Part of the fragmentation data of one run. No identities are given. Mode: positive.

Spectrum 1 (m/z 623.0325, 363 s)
Mz = { 269.938, 287.947, 289.943, 331.955, 351.962, 373.965, 393.970, 413.977, 415.972, 455.987, 457.981, 475.994, 477.990, 540.006, 541.009, 558.016, 559.020, 623.032 };
h = { 4, 4, 7, 11, 9, 5, 23, 14, 11, 18, 6, 21, 38, 97, 11, 33, 5, 100 };

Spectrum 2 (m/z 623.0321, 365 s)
Mz = { 289.941, 290.927, 331.952, 351.961, 353.958, 373.965, 393.971, 413.976, 415.973, 455.988, 457.983, 475.994, 477.989, 478.986, 540.006, 541.012, 558.016, 623.032 };
h = { 6, 4, 12, 8, 5, 4, 20, 14, 12, 18, 7, 20, 34, 5, 91, 11, 30, 100 };

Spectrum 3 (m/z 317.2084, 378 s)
Mz = { 102.092, 119.088, 128.013, 133.080, 145.048, 159.069, 167.036, 190.127, 197.080, 217.153, 228.144, 232.057, 259.132, 260.061, 262.050, 263.054, 295.914, 317.205 };
h = { 11, 5, 6, 6, 8, 6, 6, 5, 6, 5, 6, 6, 5, 17, 7, 7, 6, 100 };

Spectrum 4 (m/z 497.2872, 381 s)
Mz = { 325.212, 326.217, 353.210, 371.219, 372.220, 373.227, 497.285 };
h = { 12, 4, 17, 70, 16, 3, 100 };

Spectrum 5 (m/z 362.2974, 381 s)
Mz = { 96.088, 102.092, 113.094, 121.100, 123.116, 124.123, 184.082, 202.107, 228.131, 241.147, 282.867, 283.263, 284.268, 302.193, 303.201, 324.219, 340.319, 341.321 };
h = { 9, 99, 8, 7, 68, 11, 8, 61, 8, 7, 9, 83, 24, 62, 11, 12, 100, 22 };

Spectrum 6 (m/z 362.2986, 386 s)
Mz = { 102.093, 123.117, 128.106, 145.048, 160.088, 197.007, 202.107, 213.006, 214.011, 247.014, 283.265, 284.186, 284.264, 300.288, 302.192, 303.197, 340.318, 341.323 };
h = { 74, 34, 7, 7, 7, 10, 19, 9, 7, 14, 100, 8, 25, 11, 58, 10, 80, 22 };

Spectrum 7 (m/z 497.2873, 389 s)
Mz = { 146.059, 167.102, 184.075, 206.089, 240.274, 319.222, 326.285, 327.238, 355.230, 356.226, 373.234, 374.238 };
h = { 9, 9, 32, 9, 9, 9, 9, 20, 15, 13, 100, 13 };

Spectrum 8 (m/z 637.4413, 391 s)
Mz = { 279.232, 319.223, 341.206, 342.208, 343.221, 345.203 };
h = { 4, 25, 100, 26, 5, 24 };

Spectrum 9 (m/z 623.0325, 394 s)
Mz = { 269.939, 287.947, 289.943, 329.958, 331.954, 351.961, 393.970, 413.978, 415.974, 455.987, 457.986, 475.992, 477.990, 478.988, 540.006, 541.008, 558.016, 623.032 };
h = { 4, 5, 6, 5, 13, 8, 24, 13, 13, 20, 8, 24, 35, 5, 100, 11, 30, 84 };

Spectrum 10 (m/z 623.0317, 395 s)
Mz = { 125.993, 289.943, 329.957, 331.954, 351.959, 373.964, 393.970, 413.977, 415.972, 455.987, 457.983, 475.992, 477.989, 478.988, 540.006, 541.009, 558.018, 623.033 };
h = { 5, 9, 5, 16, 9, 5, 25, 15, 16, 20, 7, 23, 42, 5, 100, 12, 30, 89 };

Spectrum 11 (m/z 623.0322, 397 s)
Mz = { 287.948, 289.942, 329.958, 331.954, 351.959, 353.955, 373.964, 393.970, 413.978, 415.972, 455.988, 457.985, 475.994, 477.989, 540.006, 541.010, 558.017, 623.032 };
h = { 5, 7, 4, 13, 8, 5, 4, 21, 15, 15, 19, 7, 25, 45, 100, 12, 37, 88 };

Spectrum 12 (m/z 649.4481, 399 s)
Mz = { 140.070, 163.115, 179.109, 261.068, 283.062, 287.148, 316.208, 333.252, 405.240, 467.311, 503.264, 649.450 };
h = { 2, 3, 3, 3, 3, 3, 3, 2, 2, 10, 3, 100 };

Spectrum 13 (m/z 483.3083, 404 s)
Mz = { 163.075, 169.089, 201.096, 255.170, 283.162, 283.258, 309.215, 311.197, 325.208, 327.224, 340.326, 423.249, 437.302, 438.311, 451.284, 465.294, 480.543, 483.307 };
h = { 70, 14, 13, 18, 18, 13, 13, 11, 17, 15, 12, 83, 30, 36, 12, 22, 12, 100 };

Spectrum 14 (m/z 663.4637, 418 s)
Mz = { 157.098, 169.118, 184.074, 189.140, 192.072, 192.104, 202.104, 307.108, 330.213, 367.261, 368.355, 382.214, 460.289, 477.979, 519.252, 519.282, 622.029, 663.463 };
h = { 3, 2, 9, 2, 2, 2, 3, 2, 2, 3, 3, 2, 2, 3, 3, 3, 11, 100 };

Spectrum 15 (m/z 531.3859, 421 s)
Mz = { 127.036, 251.048, 307.108, 349.181, 363.172, 419.231, 531.387 };
h = { 1, 3, 5, 1, 11, 3, 100 };

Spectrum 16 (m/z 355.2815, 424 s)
Mz = { 100.116, 230.145, 258.167, 259.167, 296.331, 297.334, 311.293, 338.377, 339.382, 340.379, 355.281 };
h = { 5, 4, 7, 4, 40, 10, 13, 100, 19, 4, 85 };

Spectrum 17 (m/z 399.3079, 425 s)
Mz = { 133.105, 139.031, 143.087, 163.002, 175.024, 175.114, 184.073, 185.085, 202.113, 227.143, 232.212, 245.944, 311.291, 312.302, 315.160, 337.262, 364.392, 399.306 };
h = { 5, 6, 6, 6, 5, 4, 8, 4, 7, 5, 5, 6, 28, 5, 5, 5, 5, 100 };

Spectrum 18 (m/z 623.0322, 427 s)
Mz = { 287.947, 289.943, 329.957, 331.955, 351.958, 393.970, 413.979, 415.972, 455.988, 457.982, 475.994, 477.989, 478.987, 540.005, 541.010, 558.015, 623.033 };
h = { 5, 8, 5, 13, 8, 25, 16, 15, 20, 5, 26, 40, 4, 100, 10, 36, 92 };

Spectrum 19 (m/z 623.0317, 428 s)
Mz = { 287.947, 289.944, 329.958, 331.955, 349.963, 351.963, 353.955, 393.970, 413.977, 415.972, 455.987, 457.982, 475.992, 477.989, 540.005, 541.011, 558.017, 623.032 };
h = { 7, 9, 5, 12, 5, 9, 6, 28, 17, 16, 21, 6, 26, 43, 100, 13, 34, 88 };

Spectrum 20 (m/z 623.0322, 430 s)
Mz = { 289.942, 291.939, 331.955, 351.958, 352.944, 353.955, 373.962, 393.970, 413.977, 415.973, 455.987, 457.985, 475.992, 477.990, 540.006, 541.008, 558.017, 623.032 };
h = { 6, 5, 12, 7, 4, 4, 4, 22, 14, 11, 19, 6, 22, 36, 93, 12, 31, 100 };

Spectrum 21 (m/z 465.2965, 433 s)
Mz = { 145.048, 174.066, 175.079, 182.934, 184.080, 186.100, 195.137, 201.085, 202.118, 225.041, 241.156, 265.027, 299.058, 300.051, 368.341, 419.280, 439.853, 465.296 };
h = { 5, 4, 5, 5, 5, 4, 8, 5, 4, 5, 4, 5, 6, 6, 9, 4, 4, 100 };

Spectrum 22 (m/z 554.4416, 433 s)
Mz = { 102.093, 123.119, 283.263, 284.266, 340.321, 341.324, 366.336, 554.440 };
h = { 12, 7, 29, 7, 100, 28, 9, 10 };

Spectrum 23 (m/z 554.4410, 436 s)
Mz = { 102.091, 123.118, 177.168, 186.106, 223.080, 283.259, 284.262, 284.327, 296.337, 300.293, 340.322, 341.325, 366.336, 497.280, 550.611, 551.591, 551.627, 554.444 };
h = { 18, 23, 6, 10, 6, 54, 13, 6, 14, 10, 100, 24, 10, 10, 7, 8, 10, 13 };

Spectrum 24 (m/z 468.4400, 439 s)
Mz = { 102.092, 311.293, 312.297, 328.320, 368.351, 369.356, 468.439 };
h = { 13, 69, 16, 16, 100, 21, 34 };

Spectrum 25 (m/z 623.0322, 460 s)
Mz = { 269.937, 289.944, 290.927, 331.953, 351.961, 353.957, 393.971, 395.966, 413.976, 415.971, 455.988, 457.983, 475.993, 477.989, 540.006, 541.008, 558.016, 623.033 };
h = { 6, 7, 5, 11, 10, 5, 23, 5, 15, 14, 19, 6, 23, 39, 100, 12, 37, 94 };

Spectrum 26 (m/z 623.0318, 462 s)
Mz = { 289.944, 290.928, 329.960, 331.954, 351.959, 353.955, 393.970, 413.977, 415.972, 455.987, 457.984, 475.992, 477.989, 478.988, 540.006, 541.009, 558.017, 623.031 };
h = { 6, 5, 6, 11, 8, 4, 22, 16, 16, 20, 6, 23, 43, 6, 98, 11, 33, 100 };

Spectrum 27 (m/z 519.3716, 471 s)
Mz = { 174.031, 239.241, 250.067, 306.125, 307.127, 316.226, 362.187, 363.192, 418.252, 419.256, 474.314, 475.313 };
h = { 5, 5, 7, 37, 9, 5, 100, 18, 38, 8, 10, 4 };

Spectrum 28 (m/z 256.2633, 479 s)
Mz = { 97.103, 98.098, 109.103, 110.106, 112.114, 122.104, 130.061, 167.139, 173.145, 212.112, 238.252, 239.259, 256.262 };
h = { 10, 10, 9, 6, 6, 5, 6, 6, 5, 5, 19, 11, 100 };

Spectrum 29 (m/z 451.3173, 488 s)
Mz = { 139.102, 180.186, 195.068, 200.237, 241.106, 249.093, 284.326, 286.332, 309.176, 343.180, 381.236, 404.231, 451.315 };
h = { 3, 3, 4, 5, 4, 3, 3, 3, 3, 3, 4, 3, 100 };

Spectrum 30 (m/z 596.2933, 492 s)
Mz = { 441.218, 442.212, 497.276, 498.286, 592.671, 593.677, 594.625, 594.684, 596.293 };
h = { 1, 1, 7, 2, 4, 12, 1, 3, 100 };

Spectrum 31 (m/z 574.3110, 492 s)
Mz = { 100.022, 116.018, 147.116, 203.107, 242.987, 259.169, 291.110, 299.049, 347.175, 348.183, 361.135, 389.135, 417.201, 445.194, 446.196, 487.204, 543.268, 544.273 };
h = { 17, 100, 15, 22, 32, 37, 21, 27, 54, 15, 25, 27, 24, 72, 25, 23, 51, 26 };

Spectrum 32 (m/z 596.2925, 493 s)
Mz = { 592.673, 593.678, 594.684, 596.295 };
h = { 30, 100, 26, 40 };

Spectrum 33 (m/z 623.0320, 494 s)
Mz = { 204.975, 289.944, 290.929, 329.957, 331.954, 351.961, 393.970, 413.977, 415.970, 455.987, 457.984, 475.994, 477.989, 478.989, 540.007, 541.009, 558.016, 623.033 };
h = { 4, 5, 5, 6, 11, 8, 21, 11, 15, 19, 6, 19, 30, 5, 100, 11, 32, 100 };

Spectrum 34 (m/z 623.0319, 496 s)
Mz = { 287.949, 289.944, 329.959, 331.952, 351.960, 353.956, 393.969, 413.977, 415.972, 455.987, 457.983, 475.992, 477.989, 478.985, 540.006, 541.009, 558.017, 623.031 };
h = { 5, 7, 5, 9, 11, 5, 19, 16, 13, 20, 7, 22, 36, 5, 100, 12, 32, 94 };

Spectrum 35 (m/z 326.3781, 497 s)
Mz = { 138.135, 157.101, 159.118, 189.126, 212.170, 229.210, 241.188, 267.210, 269.236, 284.301, 304.289, 307.340, 324.322, 326.375 };
h = { 7, 11, 6, 8, 7, 5, 7, 5, 10, 8, 8, 6, 6, 100 };

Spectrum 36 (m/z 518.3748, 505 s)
Mz = { 249.068, 305.129, 306.132, 361.192, 362.196, 417.254, 418.257, 473.317, 474.322 };
h = { 6, 30, 6, 100, 22, 38, 10, 13, 4 };

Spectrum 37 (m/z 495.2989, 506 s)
Mz = { 101.072, 133.099, 149.079, 151.110, 158.095, 186.223, 211.213, 229.286, 240.270, 242.285, 277.157, 280.292, 474.379, 475.404, 492.550, 493.399, 493.545, 495.297 };
h = { 1, 2, 1, 2, 1, 3, 2, 1, 2, 2, 1, 1, 1, 3, 3, 2, 2, 100 };

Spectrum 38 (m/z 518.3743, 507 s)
Mz = { 249.070, 305.132, 361.193, 362.196, 417.256, 418.262, 473.313 };
h = { 8, 29, 100, 24, 30, 6, 10 };

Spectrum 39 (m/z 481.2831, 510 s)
Mz = { 256.300, 328.352, 481.283 };
h = { 1, 1, 100 };

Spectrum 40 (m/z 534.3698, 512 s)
Mz = { 265.062, 284.332, 321.125, 322.126, 377.187, 378.191, 433.249, 434.255, 489.314 };
h = { 12, 11, 42, 8, 100, 23, 38, 10, 12 };

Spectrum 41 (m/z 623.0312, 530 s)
Mz = { 269.936, 289.942, 291.937, 331.954, 351.960, 353.956, 393.969, 413.974, 415.974, 455.987, 457.983, 475.992, 477.988, 540.005, 541.007, 558.017, 620.702, 623.032 };
h = { 5, 6, 5, 9, 8, 5, 24, 14, 14, 20, 7, 24, 40, 100, 15, 32, 9, 99 };

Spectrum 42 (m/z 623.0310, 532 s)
Mz = { 289.942, 291.936, 331.951, 351.958, 393.970, 395.963, 413.975, 415.972, 455.987, 457.984, 475.995, 477.990, 478.984, 540.005, 541.007, 558.018, 620.704, 623.033 };
h = { 7, 6, 11, 8, 23, 5, 11, 16, 19, 5, 22, 40, 5, 100, 10, 30, 10, 98 };

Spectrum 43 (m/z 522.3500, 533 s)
Mz = { 95.088, 109.102, 121.106, 128.062, 131.082, 152.079, 153.059, 154.027, 155.090, 239.233, 267.275, 270.305, 296.339, 365.161, 368.381, 407.240, 481.354, 520.576 };
h = { 29, 42, 33, 34, 31, 32, 29, 34, 31, 55, 31, 50, 47, 32, 32, 41, 31, 100 };

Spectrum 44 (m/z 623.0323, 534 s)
Mz = { 287.948, 289.943, 291.939, 331.951, 351.960, 353.953, 393.970, 413.975, 415.971, 455.984, 457.984, 475.993, 477.989, 540.005, 541.009, 558.016, 620.704, 623.031 };
h = { 5, 5, 4, 8, 8, 4, 20, 13, 14, 19, 6, 25, 37, 92, 12, 29, 9, 100 };

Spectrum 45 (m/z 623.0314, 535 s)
Mz = { 287.949, 289.943, 331.954, 351.958, 391.975, 393.970, 395.967, 413.976, 415.972, 455.987, 457.985, 475.993, 477.990, 540.007, 541.009, 558.016, 620.701, 623.031 };
h = { 4, 6, 10, 6, 4, 23, 4, 10, 13, 16, 6, 20, 34, 96, 10, 31, 7, 100 };

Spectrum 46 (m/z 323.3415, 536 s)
Mz = { 95.088, 112.080, 121.095, 137.134, 145.058, 145.102, 153.097, 164.030, 169.097, 180.072, 185.126, 191.154, 235.051, 280.277, 321.329, 323.340 };
h = { 5, 4, 3, 3, 4, 3, 4, 4, 3, 4, 5, 4, 3, 4, 4, 100 };

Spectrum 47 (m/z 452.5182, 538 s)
Mz = { 200.236, 282.319, 300.326, 301.328, 452.517 };
h = { 2, 4, 56, 8, 100 };

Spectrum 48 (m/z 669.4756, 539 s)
Mz = { 142.123, 211.181, 212.186 };
h = { 38, 100, 14 };

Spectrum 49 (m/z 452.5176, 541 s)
Mz = { 282.317, 300.325, 301.330, 452.517 };
h = { 4, 70, 9, 100 };

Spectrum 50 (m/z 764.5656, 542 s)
Mz = { 102.122, 159.103, 163.114, 184.073, 189.090, 211.092, 259.141, 293.177, 316.113, 354.219, 496.294, 496.345, 497.343, 575.506, 576.510, 739.202, 762.523, 764.565 };
h = { 2, 2, 2, 4, 2, 2, 2, 2, 2, 2, 2, 2, 2, 2, 3, 2, 3, 100 };

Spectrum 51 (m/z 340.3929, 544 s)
Mz = { 96.084, 135.117, 320.331, 321.335, 338.342, 340.392 };
h = { 2, 2, 4, 3, 39, 100 };

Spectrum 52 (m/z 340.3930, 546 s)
Mz = { 109.104, 320.329, 338.340, 340.393 };
h = { 3, 3, 62, 100 };

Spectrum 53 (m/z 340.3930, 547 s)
Mz = { 338.341, 340.391 };
h = { 67, 100 };

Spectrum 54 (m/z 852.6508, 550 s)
Mz = { 163.112, 213.094, 219.173, 220.178, 249.127, 371.261, 383.259, 384.258, 477.298, 489.299, 490.302, 545.361, 546.364, 583.341, 584.345, 601.426, 602.424, 852.652 };
h = { 62, 17, 45, 12, 5, 17, 63, 12, 18, 47, 18, 100, 38, 23, 11, 36, 22, 55 };

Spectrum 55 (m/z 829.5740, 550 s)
Mz = { 107.050, 163.114, 184.074, 213.090, 219.175, 220.178, 283.159, 354.405, 373.260, 383.262, 384.261, 490.306, 491.317, 545.371, 546.375, 547.372, 825.626, 829.577 };
h = { 3, 7, 4, 2, 3, 3, 2, 2, 2, 4, 3, 5, 2, 2, 7, 2, 2, 100 };

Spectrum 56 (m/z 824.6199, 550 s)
Mz = { 163.114, 164.114, 213.092, 219.174, 269.161, 371.254, 383.258, 384.263, 471.289, 489.300, 490.304, 491.310, 545.362, 546.364, 547.376, 583.329, 601.431, 602.429 };
h = { 73, 17, 13, 55, 12, 14, 62, 24, 12, 68, 17, 12, 100, 40, 12, 14, 35, 13 };

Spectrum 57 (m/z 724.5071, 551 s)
Mz = { 206.191, 234.220, 495.267, 511.264, 512.263, 549.313, 550.316, 551.322, 567.321, 568.323, 605.372, 606.384, 623.390, 624.389, 661.438, 662.438, 679.451, 680.452 };
h = { 47, 27, 33, 49, 29, 90, 41, 29, 87, 24, 94, 39, 76, 43, 100, 41, 74, 29 };

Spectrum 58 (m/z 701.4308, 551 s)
Mz = { 109.100, 123.119, 127.032, 163.116, 185.100, 186.105, 219.176, 230.097, 247.125, 259.170, 260.171, 264.271, 317.215, 353.174, 359.038, 600.491, 699.388, 701.430 };
h = { 1, 1, 1, 1, 1, 2, 2, 2, 1, 11, 2, 1, 1, 2, 1, 1, 1, 100 };

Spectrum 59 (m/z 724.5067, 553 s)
Mz = { 439.200, 493.246, 495.262, 511.260, 549.315, 550.310, 551.318, 567.326, 568.326, 605.372, 606.373, 607.381, 623.383, 624.387, 661.451, 662.441, 663.436, 679.457 };
h = { 18, 30, 31, 45, 35, 25, 20, 100, 20, 62, 26, 18, 62, 36, 55, 24, 20, 55 };

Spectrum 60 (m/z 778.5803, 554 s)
Mz = { 184.073, 348.285, 496.319, 778.581 };
h = { 2, 1, 1, 100 };

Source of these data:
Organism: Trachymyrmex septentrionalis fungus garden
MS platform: maXis
Sample: extract: dichloromethane:methanol 2:1; material: fungus garden; method: C18 reversed phase, ESI positive, maXis Q-TOF
Data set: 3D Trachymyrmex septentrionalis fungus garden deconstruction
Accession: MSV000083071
